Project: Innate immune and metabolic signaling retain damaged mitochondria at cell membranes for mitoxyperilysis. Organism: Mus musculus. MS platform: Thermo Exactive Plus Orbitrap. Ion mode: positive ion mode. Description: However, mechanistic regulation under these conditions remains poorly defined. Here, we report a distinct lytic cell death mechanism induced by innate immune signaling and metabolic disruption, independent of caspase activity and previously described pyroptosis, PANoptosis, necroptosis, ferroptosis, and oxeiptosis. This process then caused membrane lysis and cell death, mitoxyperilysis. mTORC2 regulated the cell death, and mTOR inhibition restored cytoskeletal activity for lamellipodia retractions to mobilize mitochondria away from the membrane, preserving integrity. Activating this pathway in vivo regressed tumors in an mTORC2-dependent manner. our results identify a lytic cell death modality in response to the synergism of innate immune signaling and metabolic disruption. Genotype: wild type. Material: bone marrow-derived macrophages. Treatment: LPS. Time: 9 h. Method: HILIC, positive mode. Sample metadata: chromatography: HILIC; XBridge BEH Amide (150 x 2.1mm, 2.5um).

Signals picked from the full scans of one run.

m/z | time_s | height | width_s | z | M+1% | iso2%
116.9858 | 1836 | 1.2e6 | 415 | - | - | -
200.0228 | 1836 | 8.3e5 | 345 | - | - | -
79.0178 | 1836 | 2.4e5 | 256 | - | - | -
176.0228 | 1853 | 9.5e5 | 396 | - | - | -
256.9639 | 1855 | 6.3e5 | 215 | - | - | -
158.9964 | 1860 | 1.8e6 | 465 | 1 | 5 | -
261.1003 | 1863 | 5.2e5 | 345 | - | - | -
217.0492 | 1872 | 5.1e5 | 424 | - | - | -
180.9782 | 1872 | 4.0e5 | 290 | - | - | -
159.0157 | 1894 | 3.1e5 | 323 | - | - | -
241.1945 | 1904 | 2.3e5 | 1120 | - | - | -
153.9788 | 1913 | 2.1e5 | 34 | - | - | -
173.9847 | 1916 | 1.4e6 | 36 | - | - | -
132.9582 | 1916 | 3.5e5 | 39 | - | - | -
232.9977 | 1916 | 2.3e5 | 36 | - | - | -
273.2205 | 1964 | 2.7e5 | 1142 | 1 | 22 | -
139.1117 | 1974 | 2.9e5 | 1152 | - | - | -
88.0756 | 2032 | 1.3e6 | 509 | - | - | -
141.0909 | 2032 | 4.2e5 | 1149 | - | - | -
97.0647 | 2039 | 3.7e5 | 1145 | - | - | -
155.9742 | 2056 | 2.1e6 | 10 | - | - | -
173.9847 | 2056 | 8.6e5 | 10 | - | - | -
157.1222 | 2068 | 2.3e5 | 1137 | - | - | -
157.0858 | 2155 | 2.6e5 | 1152 | - | - | -
179.1064 | 2167 | 2.9e5 | 1123 | - | - | -
208.1904 | 2208 | 8.2e5 | 1142 | - | - | -
127.1116 | 2208 | 2.5e5 | 1130 | - | - | -
209.0958 | 2215 | 2.2e5 | 1101 | - | - | -
104.0705 | 2232 | 2.5e5 | 701 | - | - | -
102.0549 | 2234 | 1.6e6 | 1111 | - | - | -
295.2623 | 2309 | 3.1e5 | 1089 | - | - | -
143.1066 | 2316 | 3.1e5 | 1118 | - | - | -
223.1113 | 2321 | 2.5e5 | 1125 | - | - | -
315.3077 | 2328 | 8.3e5 | 1055 | - | - | -
312.2888 | 2330 | 6.8e5 | 1086 | - | - | -
167.1064 | 2333 | 2.5e5 | 1191 | - | - | -
111.0803 | 2338 | 4.0e5 | 1127 | - | - | -
113.0596 | 2357 | 4.7e5 | 1108 | - | - | -
85.0647 | 2357 | 2.7e5 | 1101 | - | - | -
99.0440 | 2359 | 4.6e5 | 1074 | - | - | -
